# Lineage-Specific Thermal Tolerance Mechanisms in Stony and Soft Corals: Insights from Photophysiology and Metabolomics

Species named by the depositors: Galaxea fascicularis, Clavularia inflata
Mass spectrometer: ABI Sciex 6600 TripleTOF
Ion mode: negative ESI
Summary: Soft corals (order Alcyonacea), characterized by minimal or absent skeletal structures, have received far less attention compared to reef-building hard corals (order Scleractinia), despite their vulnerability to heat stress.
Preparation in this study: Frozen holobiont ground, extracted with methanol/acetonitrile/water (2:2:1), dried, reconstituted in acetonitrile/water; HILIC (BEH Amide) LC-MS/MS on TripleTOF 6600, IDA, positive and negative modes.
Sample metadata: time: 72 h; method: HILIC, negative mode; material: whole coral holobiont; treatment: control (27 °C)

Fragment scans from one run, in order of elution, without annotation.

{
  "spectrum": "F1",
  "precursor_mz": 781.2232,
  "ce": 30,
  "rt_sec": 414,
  "peaks": [[781.1828,2],[781.2265,100],[781.3845,8]]
}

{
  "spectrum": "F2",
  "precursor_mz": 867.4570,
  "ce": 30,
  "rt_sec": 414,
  "peaks": [[867.4649,100],[867.5844,4]]
}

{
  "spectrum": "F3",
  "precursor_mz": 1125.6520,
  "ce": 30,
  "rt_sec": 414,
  "peaks": [[1125.4845,32],[1125.5128,32],[1125.6046,63],[1125.6431,100],[1125.6870,32]]
}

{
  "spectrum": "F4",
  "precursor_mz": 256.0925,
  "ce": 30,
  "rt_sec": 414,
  "peaks": [[127.0501,100]]
}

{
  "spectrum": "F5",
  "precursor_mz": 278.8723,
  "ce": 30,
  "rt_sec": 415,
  "peaks": [[78.9592,2],[260.8624,100]]
}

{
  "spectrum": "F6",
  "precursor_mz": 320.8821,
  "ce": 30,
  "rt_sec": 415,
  "peaks": [[260.8607,100]]
}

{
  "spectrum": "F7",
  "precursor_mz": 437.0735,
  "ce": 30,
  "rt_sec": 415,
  "peaks": [[96.9592,100]]
}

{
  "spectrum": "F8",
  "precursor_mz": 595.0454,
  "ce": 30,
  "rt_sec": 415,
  "peaks": [[314.1035,50],[346.0755,100],[348.0653,11],[348.0876,42],[382.0539,55],[495.0705,25],[495.0908,38],[497.0808,32]]
}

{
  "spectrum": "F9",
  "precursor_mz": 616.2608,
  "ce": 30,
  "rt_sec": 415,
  "peaks": [[327.1236,8],[598.2448,100],[598.2693,50],[616.2678,23]]
}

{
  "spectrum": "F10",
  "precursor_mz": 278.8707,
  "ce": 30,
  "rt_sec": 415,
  "peaks": [[260.8611,100],[260.8951,4]]
}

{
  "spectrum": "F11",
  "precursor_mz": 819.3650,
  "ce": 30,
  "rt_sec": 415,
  "peaks": [[238.8912,14],[295.2786,13],[295.7659,13],[714.3313,8],[801.3696,64],[819.3668,100]]
}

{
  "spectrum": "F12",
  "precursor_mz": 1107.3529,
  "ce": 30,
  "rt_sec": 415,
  "peaks": [[238.8923,100]]
}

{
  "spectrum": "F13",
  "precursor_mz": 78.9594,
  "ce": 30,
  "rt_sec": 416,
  "peaks": [[62.9662,21],[78.9595,100]]
}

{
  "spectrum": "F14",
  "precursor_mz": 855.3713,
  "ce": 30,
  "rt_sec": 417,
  "peaks": [[570.2092,1],[837.3711,5],[837.4254,1],[855.3787,100]]
}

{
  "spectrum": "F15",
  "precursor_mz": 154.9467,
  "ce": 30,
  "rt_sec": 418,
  "peaks": [[59.0144,100],[76.9717,3],[136.9378,3]]
}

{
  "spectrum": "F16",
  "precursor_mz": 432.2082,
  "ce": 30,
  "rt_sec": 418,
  "peaks": [[59.0139,6],[61.9897,9],[129.0670,5],[145.0972,19],[202.1192,28],[285.9174,13],[298.1265,34],[353.1461,15],[372.1824,100],[402.2079,48]]
}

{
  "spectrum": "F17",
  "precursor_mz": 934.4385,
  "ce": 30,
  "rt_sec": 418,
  "peaks": [[912.3889,30],[934.4263,100]]
}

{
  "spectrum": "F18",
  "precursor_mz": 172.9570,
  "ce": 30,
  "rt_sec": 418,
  "peaks": [[76.9721,3],[136.9379,100],[154.9492,6]]
}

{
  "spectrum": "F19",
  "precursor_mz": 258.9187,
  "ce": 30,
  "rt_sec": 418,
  "peaks": [[214.9071,31],[240.9032,100]]
}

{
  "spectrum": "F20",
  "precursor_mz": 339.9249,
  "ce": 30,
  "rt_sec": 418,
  "peaks": [[61.9864,22],[248.9707,100],[248.9826,57]]
}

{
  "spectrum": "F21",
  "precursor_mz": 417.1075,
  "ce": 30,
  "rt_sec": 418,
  "peaks": [[99.0071,100],[297.1012,58]]
}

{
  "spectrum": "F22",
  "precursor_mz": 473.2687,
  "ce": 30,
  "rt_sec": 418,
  "peaks": [[127.0486,12],[201.1030,30],[244.0980,100],[279.1995,36],[443.2702,22],[473.2709,23]]
}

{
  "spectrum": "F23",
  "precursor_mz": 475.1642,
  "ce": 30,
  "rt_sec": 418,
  "peaks": [[89.0233,6],[119.0340,3],[125.0242,3],[179.0546,8],[235.0862,3],[253.0912,7],[281.0926,3],[415.1458,100]]
}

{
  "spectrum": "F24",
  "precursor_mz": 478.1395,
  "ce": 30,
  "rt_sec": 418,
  "peaks": [[61.9882,100]]
}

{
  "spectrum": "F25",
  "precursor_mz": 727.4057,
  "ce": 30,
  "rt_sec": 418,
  "peaks": [[727.1886,5],[727.2283,26],[727.4008,100],[727.4478,53]]
}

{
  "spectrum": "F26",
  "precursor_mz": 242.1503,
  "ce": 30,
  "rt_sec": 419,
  "peaks": [[61.9874,100]]
}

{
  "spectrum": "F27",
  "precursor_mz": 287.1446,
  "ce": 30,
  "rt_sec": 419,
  "peaks": [[131.0844,100]]
}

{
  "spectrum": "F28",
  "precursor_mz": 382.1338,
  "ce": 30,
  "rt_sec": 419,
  "peaks": [[61.9876,100]]
}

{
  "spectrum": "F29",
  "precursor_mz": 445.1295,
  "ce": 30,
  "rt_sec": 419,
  "peaks": [[61.9897,100],[78.9613,9]]
}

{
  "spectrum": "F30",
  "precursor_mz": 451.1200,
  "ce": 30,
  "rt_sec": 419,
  "peaks": [[265.1526,27],[415.1434,100]]
}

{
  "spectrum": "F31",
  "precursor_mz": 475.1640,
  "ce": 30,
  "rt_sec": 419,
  "peaks": [[89.0233,4],[101.0227,4],[119.0355,8],[143.0323,4],[161.0455,3],[179.0567,6],[235.0752,3],[244.0993,6],[253.0923,10],[263.0762,2],[305.0840,3],[415.1428,100],[457.1039,4]]
}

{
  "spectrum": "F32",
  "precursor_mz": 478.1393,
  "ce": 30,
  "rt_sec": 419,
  "peaks": [[61.9883,100]]
}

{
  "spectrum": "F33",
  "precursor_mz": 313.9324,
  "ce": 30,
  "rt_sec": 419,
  "peaks": [[61.9891,100]]
}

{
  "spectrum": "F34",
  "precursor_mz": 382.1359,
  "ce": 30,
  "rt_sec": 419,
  "peaks": [[59.0123,35],[119.0448,100]]
}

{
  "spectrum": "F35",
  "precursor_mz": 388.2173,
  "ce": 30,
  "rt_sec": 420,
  "peaks": [[145.0963,61],[243.1793,53],[344.1941,100]]
}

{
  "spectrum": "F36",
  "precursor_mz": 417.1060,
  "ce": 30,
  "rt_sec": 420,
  "peaks": [[125.0243,62],[241.0740,100],[279.0895,61]]
}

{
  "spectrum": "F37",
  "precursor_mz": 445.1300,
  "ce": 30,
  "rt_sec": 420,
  "peaks": [[61.9888,100]]
}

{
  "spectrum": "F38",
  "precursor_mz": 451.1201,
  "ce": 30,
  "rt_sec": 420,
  "peaks": [[265.1504,100],[388.2027,48],[415.1508,63]]
}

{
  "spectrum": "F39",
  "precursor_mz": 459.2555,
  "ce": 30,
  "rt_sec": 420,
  "peaks": [[144.0767,37],[415.2381,100],[459.2602,33]]
}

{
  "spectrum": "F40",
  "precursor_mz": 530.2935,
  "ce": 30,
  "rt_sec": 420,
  "peaks": [[500.2649,100]]
}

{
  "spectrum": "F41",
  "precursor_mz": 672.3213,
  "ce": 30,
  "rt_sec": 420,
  "peaks": [[628.2704,5],[628.3070,100],[672.3293,30]]
}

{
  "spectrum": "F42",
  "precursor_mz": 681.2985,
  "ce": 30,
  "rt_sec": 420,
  "peaks": [[265.1455,100],[265.1755,11]]
}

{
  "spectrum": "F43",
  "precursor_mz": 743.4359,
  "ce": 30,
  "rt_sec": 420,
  "peaks": [[725.4349,39],[743.4307,100]]
}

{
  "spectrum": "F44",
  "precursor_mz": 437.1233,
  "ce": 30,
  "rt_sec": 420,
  "peaks": [[243.0444,71],[275.0574,100],[345.0606,42]]
}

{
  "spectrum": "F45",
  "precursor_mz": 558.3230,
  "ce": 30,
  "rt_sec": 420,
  "peaks": [[214.1578,2],[272.1694,3],[457.2668,3],[457.2843,4],[514.2975,87],[514.3472,3],[526.1346,3],[558.3288,100]]
}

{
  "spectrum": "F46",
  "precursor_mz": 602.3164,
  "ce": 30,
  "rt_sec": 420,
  "peaks": [[572.2841,1],[572.3140,7],[584.2741,5],[602.3178,100]]
}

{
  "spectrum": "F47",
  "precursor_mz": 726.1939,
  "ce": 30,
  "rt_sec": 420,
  "peaks": [[61.9894,53],[562.2756,12],[726.1860,100]]
}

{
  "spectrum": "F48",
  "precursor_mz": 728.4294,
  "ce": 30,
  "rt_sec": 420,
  "peaks": [[684.3618,4],[684.4019,11],[728.4323,100]]
}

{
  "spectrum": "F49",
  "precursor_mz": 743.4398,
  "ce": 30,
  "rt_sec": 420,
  "peaks": [[725.3123,3],[725.4247,20],[743.4391,100]]
}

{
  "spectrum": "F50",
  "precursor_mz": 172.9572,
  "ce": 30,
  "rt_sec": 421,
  "peaks": [[76.9717,5],[114.9804,5],[136.9382,100],[154.9503,15]]
}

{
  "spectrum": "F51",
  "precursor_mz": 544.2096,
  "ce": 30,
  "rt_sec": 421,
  "peaks": [[221.0644,100],[383.1135,26]]
}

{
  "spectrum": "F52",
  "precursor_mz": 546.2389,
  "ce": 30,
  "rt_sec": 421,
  "peaks": [[61.9883,12],[412.1720,60],[424.1956,10],[454.1867,100],[484.2023,38],[502.2168,66],[502.2970,44],[516.2259,56],[516.2801,34]]
}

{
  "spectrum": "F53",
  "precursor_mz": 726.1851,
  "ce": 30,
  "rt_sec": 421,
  "peaks": [[61.9864,78],[726.1776,100]]
}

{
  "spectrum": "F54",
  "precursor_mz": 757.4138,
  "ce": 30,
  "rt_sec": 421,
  "peaks": [[755.0192,100]]
}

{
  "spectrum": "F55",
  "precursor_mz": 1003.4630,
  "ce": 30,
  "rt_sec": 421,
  "peaks": [[1003.4424,89],[1003.4785,94],[1003.5073,100]]
}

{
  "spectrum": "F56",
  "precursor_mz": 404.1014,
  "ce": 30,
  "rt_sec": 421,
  "peaks": [[61.9902,100]]
}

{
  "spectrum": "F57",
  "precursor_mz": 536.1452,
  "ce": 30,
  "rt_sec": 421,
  "peaks": [[61.9892,100],[62.6261,17]]
}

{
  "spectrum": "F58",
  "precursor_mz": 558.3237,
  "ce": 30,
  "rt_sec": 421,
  "peaks": [[272.1669,6],[457.2778,9],[470.2963,2],[512.6696,3],[514.2968,100],[558.3275,80]]
}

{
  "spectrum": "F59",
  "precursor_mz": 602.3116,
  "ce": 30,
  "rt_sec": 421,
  "peaks": [[473.2590,5],[473.2865,2],[584.3050,12],[602.3187,100]]
}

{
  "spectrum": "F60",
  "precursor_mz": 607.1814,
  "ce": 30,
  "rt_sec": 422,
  "peaks": [[61.9881,100],[179.0575,3],[265.1435,8],[341.1081,22],[383.1154,28],[425.1328,20],[607.1853,86]]
}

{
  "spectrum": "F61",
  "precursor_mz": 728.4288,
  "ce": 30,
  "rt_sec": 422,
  "peaks": [[684.3861,10],[684.4251,6],[728.4300,100]]
}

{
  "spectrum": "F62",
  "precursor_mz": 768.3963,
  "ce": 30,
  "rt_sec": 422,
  "peaks": [[768.3194,33],[768.3921,100],[768.4547,20]]
}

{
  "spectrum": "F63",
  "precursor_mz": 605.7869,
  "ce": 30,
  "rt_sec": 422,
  "peaks": [[227.0962,46],[227.1071,31],[325.1069,55],[588.2686,99],[596.7740,100]]
}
